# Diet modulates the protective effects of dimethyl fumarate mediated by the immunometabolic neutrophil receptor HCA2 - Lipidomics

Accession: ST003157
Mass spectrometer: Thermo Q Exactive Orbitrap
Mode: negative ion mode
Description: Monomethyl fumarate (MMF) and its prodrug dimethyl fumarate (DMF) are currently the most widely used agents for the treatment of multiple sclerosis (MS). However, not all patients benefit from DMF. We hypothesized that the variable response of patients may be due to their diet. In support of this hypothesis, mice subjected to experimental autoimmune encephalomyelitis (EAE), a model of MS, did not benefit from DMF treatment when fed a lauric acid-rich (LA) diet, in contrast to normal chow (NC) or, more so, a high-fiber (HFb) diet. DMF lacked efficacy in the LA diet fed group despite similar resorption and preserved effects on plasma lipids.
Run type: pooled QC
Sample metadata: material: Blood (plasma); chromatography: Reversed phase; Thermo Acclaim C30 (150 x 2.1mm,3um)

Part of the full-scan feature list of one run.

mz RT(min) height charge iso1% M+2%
786.5309 10.14 3.2e5 - - -
1694.1614 10.14 3.0e5 - - -
1607.1860 10.14 2.6e5 - - -
1736.1294 10.14 2.6e5 - - -
794.5348 10.14 1.9e5 - - -
1696.1632 10.14 1.7e5 - - -
1722.1267 10.14 1.4e5 - - -
1815.1407 10.14 1.1e5 - - -
1693.1619 10.14 9.3e4 - - -
1600.1571 10.21 8.0e5 1 92 52
1032.5390 10.21 6.9e5 1 59 23
1748.1270 10.21 6.2e5 1 92 57
990.5672 10.21 5.4e5 1 64 20
1691.1690 10.21 4.8e5 - - -
1668.1445 10.21 4.7e5 1 109 -
1774.1421 10.21 4.3e5 - - -
910.5794 10.21 4.1e5 - - -
361.1632 10.21 4.0e5 - - -
293.1756 10.21 3.8e5 - - -
1816.1154 10.21 3.2e5 1 99 60
1648.1899 10.21 2.9e5 1 104 -
924.5873 10.21 2.8e5 - - -
1759.1609 10.21 2.8e5 1 59 -
845.5657 10.21 2.6e5 - - -
1100.5264 10.21 2.6e5 - - -
1532.1056 10.21 2.6e5 - - -
1843.1321 10.21 1.9e5 1 74 -
1717.1899 10.21 1.9e5 - - -
2463.7070 10.21 1.6e5 1 98 -
1884.1013 10.21 1.2e5 1 133 -
1559.1285 10.21 1.2e5 - - -
1799.1461 10.27 5.8e5 1 71 43
1733.1560 10.27 5.0e5 - - -
1826.1515 10.27 2.4e5 1 67 -
2474.7491 10.27 1.8e5 - - -
2584.7105 10.27 1.7e5 - - -
854.6779 10.27 1.5e5 - - -
1869.1282 10.27 1.4e5 - - -
2542.7217 10.27 1.4e5 - - -
854.5069 10.27 1.4e5 - - -
